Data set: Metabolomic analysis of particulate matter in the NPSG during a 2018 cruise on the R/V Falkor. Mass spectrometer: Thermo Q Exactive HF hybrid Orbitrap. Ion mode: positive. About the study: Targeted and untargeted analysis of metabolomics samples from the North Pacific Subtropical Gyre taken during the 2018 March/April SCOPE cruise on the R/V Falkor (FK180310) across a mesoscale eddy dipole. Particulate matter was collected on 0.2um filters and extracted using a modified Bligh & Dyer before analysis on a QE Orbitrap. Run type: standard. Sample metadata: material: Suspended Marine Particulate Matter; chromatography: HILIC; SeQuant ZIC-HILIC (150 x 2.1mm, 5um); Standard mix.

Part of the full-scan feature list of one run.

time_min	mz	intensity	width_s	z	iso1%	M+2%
10.62	239.164	4.2e4	6	-	-	-
10.62	213.160	4.0e4	23	-	-	-
10.62	439.995	3.8e4	8	-	-	-
10.62	280.176	3.8e4	18	-	-	-
10.62	130.967	3.7e4	7	-	-	-
10.62	253.180	3.7e4	12	-	-	-
10.63	290.269	4.2e4	17	-	-	-
10.65	168.102	5.3e4	21	-	-	-
10.65	83.050	4.7e4	14	-	-	-
10.65	113.096	4.2e4	21	-	-	-
10.66	290.196	5.0e4	17	-	-	-
10.66	315.180	4.0e4	10	-	-	-
10.66	195.088	3.9e4	23	-	-	-
10.66	187.144	3.7e4	12	-	-	-
10.66	83.039	3.6e4	7	-	-	-
10.68	129.066	5.9e4	69	-	-	-
10.68	167.154	5.0e4	46	-	-	-
10.69	241.107	5.4e4	78	-	-	-
10.69	142.048	5.3e4	90	-	-	-
10.69	228.232	4.7e4	14	-	-	-
10.69	151.123	3.3e4	11	-	-	-
10.71	127.039	9.7e4	14	-	-	-
10.71	97.029	6.6e4	14	-	-	-
10.71	768.122	6.2e4	25	-	-	-
10.71	320.170	5.5e4	6	-	-	-
10.71	277.199	4.4e4	24	-	-	-
10.72	85.029	8.9e4	16	-	-	-
10.72	332.207	5.0e4	16	-	-	-
10.72	408.223	4.2e4	28	-	-	-
10.72	180.087	4.0e4	5	-	-	-
10.72	123.114	3.8e4	5	-	-	-
10.74	145.050	8.6e4	15	-	-	-
10.74	325.113	6.3e4	12	-	-	-
10.74	209.154	4.7e4	19	-	-	-
10.74	366.212	4.5e4	19	-	-	-
10.74	173.117	4.3e4	18	-	-	-
10.74	114.103	3.8e4	8	-	-	-
10.74	139.087	3.7e4	10	-	-	-
10.75	363.089	7.9e4	43	-	-	-
10.75	247.167	4.2e4	24	-	-	-
10.77	228.019	5.0e4	4	-	-	-
10.77	117.102	4.0e4	13	-	-	-
10.77	227.277	3.8e4	14	-	-	-
10.78	87.056	8.3e4	35	-	-	-
10.78	201.027	7.3e4	20	-	-	-
10.78	85.065	5.0e4	32	-	-	-
10.80	172.152	3.4e4	9	-	-	-
10.83	107.050	4.0e4	7	-	-	-
10.83	396.037	3.7e4	19	-	-	-
10.84	269.175	3.9e4	11	-	-	-
10.86	82.066	4.5e4	13	-	-	-
10.87	341.196	3.2e4	12	-	-	-
10.89	68.050	8.4e4	14	-	-	-
10.89	329.964	5.0e4	128	-	-	-
10.89	228.232	4.9e4	13	-	-	-
10.89	332.207	4.4e4	7	-	-	-
10.89	352.196	4.0e4	10	-	-	-
10.89	156.991	4.0e4	4	-	-	-
10.89	280.176	3.7e4	5	-	-	-
10.89	499.952	3.6e4	5	-	-	-
10.89	236.149	3.4e4	7	-	-	-
10.90	95.050	8.7e4	18	-	-	-
10.90	105.070	8.5e4	9	-	-	-
10.90	417.056	5.1e4	7	-	-	-
10.90	83.039	3.9e4	7	-	-	-
10.90	199.169	3.8e4	8	-	-	-
10.90	153.127	3.8e4	7	-	-	-
10.92	136.076	4.5e4	24	-	-	-
10.92	245.139	4.1e4	33	-	-	-
10.92	152.107	3.9e4	9	-	-	-
10.92	163.133	3.6e4	14	-	-	-
10.93	364.196	4.5e4	18	-	-	-
10.93	266.160	3.6e4	6	-	-	-
10.95	164.107	3.5e4	10	-	-	-
10.96	172.097	8.6e4	23	-	-	-
10.96	99.092	3.9e4	11	-	-	-
10.99	172.133	4.9e4	99	-	-	-
10.99	127.112	4.4e4	14	-	-	-
10.99	261.133	4.0e4	10	-	-	-
10.99	119.036	3.2e4	8	-	-	-
11.03	139.098	5.8e4	12	-	-	-
11.03	150.027	4.8e4	69	-	-	-
11.03	354.978	4.8e4	28	-	-	-
11.03	106.038	4.2e4	43	-	-	-
11.03	130.933	3.7e4	14	-	-	-
11.03	165.128	3.7e4	18	-	-	-
11.03	178.123	3.5e4	22	-	-	-
11.04	367.048	6.5e4	20	-	-	-
11.04	173.043	6.0e4	9	-	-	-
11.04	273.133	5.0e4	69	-	-	-
11.04	99.532	4.4e4	5	-	-	-
11.04	228.019	4.3e4	10	-	-	-
11.04	238.052	3.8e4	8	-	-	-
11.04	117.102	3.8e4	9	-	-	-
11.04	96.958	3.7e4	7	-	-	-
11.04	316.000	3.7e4	6	-	-	-
11.04	146.129	3.4e4	14	-	-	-
11.06	163.098	6.3e4	20	-	-	-
11.06	199.133	3.9e4	30	-	-	-
11.06	439.995	3.8e4	13	-	-	-
